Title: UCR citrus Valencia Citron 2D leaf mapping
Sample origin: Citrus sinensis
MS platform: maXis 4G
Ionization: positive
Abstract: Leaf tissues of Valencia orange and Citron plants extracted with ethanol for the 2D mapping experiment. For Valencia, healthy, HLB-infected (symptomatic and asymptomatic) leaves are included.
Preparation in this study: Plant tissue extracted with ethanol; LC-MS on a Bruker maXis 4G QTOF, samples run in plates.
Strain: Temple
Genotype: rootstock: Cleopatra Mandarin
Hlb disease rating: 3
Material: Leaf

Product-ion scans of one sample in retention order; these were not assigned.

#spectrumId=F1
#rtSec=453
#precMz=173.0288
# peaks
(84.9572,96)
(131.9328,119)
(132.0018,312)
(149.9286,92)
(150.0126,1000)
(157.0655,110)
(158.0572,124)
(161.9892,161)
(162.0106,133)
(170.0380,156)

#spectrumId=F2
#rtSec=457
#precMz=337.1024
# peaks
(164.9460,133)
(248.9520,119)
(270.9714,115)
(272.0049,141)
(273.9048,111)
(291.0940,133)
(304.8855,144)
(305.8463,148)
(335.1611,126)
(337.1011,1000)

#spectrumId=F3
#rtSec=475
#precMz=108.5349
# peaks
(80.6512,81)
(87.0034,110)
(96.0087,86)
(97.5143,62)
(98.5110,1000)
(106.5365,69)
(106.6436,53)

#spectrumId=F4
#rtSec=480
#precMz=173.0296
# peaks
(104.0063,67)
(131.9261,103)
(132.0025,265)
(133.9803,87)
(134.0553,65)
(149.9376,105)
(150.0133,1000)
(151.0435,67)
(156.9792,76)
(169.9869,74)

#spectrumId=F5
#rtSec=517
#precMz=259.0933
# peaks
(98.0058,141)
(133.9819,116)
(189.0527,138)
(205.0439,125)
(229.0457,147)
(230.0555,119)
(230.9308,116)
(234.9410,238)
(244.0773,251)
(259.0912,1000)

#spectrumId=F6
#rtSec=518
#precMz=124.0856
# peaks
(84.9581,363)
(102.9686,37)
(124.0848,1000)

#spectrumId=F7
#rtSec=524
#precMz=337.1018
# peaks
(141.9427,122)
(247.9042,137)
(258.9208,106)
(277.9485,106)
(289.8904,110)
(294.8874,103)
(306.8917,122)
(330.0200,133)
(335.1933,118)
(337.1050,1000)

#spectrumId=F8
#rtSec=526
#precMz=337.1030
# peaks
(195.1030,109)
(256.9184,84)
(291.8860,153)
(292.9446,97)
(294.1425,119)
(294.8962,69)
(304.9272,88)
(308.9061,219)
(330.9212,78)
(337.1031,1000)

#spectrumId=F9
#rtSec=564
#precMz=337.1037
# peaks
(150.9648,129)
(210.0175,122)
(252.8535,110)
(253.8173,102)
(290.9037,125)
(295.1228,106)
(296.9044,114)
(303.9496,122)
(325.0053,125)
(337.1022,1000)

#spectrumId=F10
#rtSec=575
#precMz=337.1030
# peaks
(81.0332,67)
(249.9383,88)
(272.8867,81)
(292.8640,70)
(294.3553,95)
(311.8870,88)
(316.8952,84)
(328.7899,95)
(334.1727,130)
(337.1027,1000)

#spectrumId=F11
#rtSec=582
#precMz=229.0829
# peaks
(119.9766,91)
(173.0595,151)
(175.0350,99)
(185.0486,107)
(186.9565,147)
(186.9728,127)
(187.0396,135)
(202.9382,143)
(205.9967,103)
(229.0860,1000)

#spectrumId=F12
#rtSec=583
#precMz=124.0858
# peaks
(84.9602,69)
(124.0856,1000)
